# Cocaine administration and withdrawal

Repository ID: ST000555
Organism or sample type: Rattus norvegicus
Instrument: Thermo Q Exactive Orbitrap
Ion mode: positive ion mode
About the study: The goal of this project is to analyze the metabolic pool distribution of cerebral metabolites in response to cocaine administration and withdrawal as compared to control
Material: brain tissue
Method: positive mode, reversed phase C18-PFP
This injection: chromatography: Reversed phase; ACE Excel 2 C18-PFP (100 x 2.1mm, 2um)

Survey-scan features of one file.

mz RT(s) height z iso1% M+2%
514.0 340 3.7e4 - - -
521.7 340 3.5e4 - - -
641.8 340 3.2e4 - - -
531.3 340 3.2e4 - - -
367.3 340 4.5e4 - - -
321.5 340 4.0e4 - - -
553.5 340 3.7e4 - - -
878.8 341 8.5e4 1 76 -
701.3 341 3.7e4 1 53 -
890.8 341 3.5e4 - - -
733.5 341 8.7e4 - - -
476.5 341 4.7e4 - - -
281.1 341 3.8e4 - - -
665.6 341 3.8e4 - - -
477.7 341 3.4e4 - - -
373.4 342 1.2e5 - - -
337.3 342 6.9e4 - - -
974.9 342 5.7e4 - - -
339.3 342 5.4e4 - - -
890.0 342 5.1e4 1 53 -
389.2 342 4.8e4 - - -
591.4 342 4.5e4 - - -
623.0 342 4.1e4 - - -
880.0 342 4.1e4 - - -
366.3 342 3.9e4 - - -
692.4 342 3.6e4 - - -
540.4 342 3.4e4 - - -
624.1 342 3.3e4 - - -
627.9 342 3.2e4 - - -
353.4 342 1.2e5 - - -
331.3 342 9.3e4 - - -
566.2 342 7.9e4 - - -
315.1 342 6.5e4 - - -
298.2 342 6.2e4 - - -
303.3 342 5.8e4 - - -
332.2 342 5.2e4 - - -
476.8 342 4.0e4 - - -
548.4 342 3.8e4 - - -
625.1 342 3.8e4 - - -
458.4 342 3.7e4 - - -
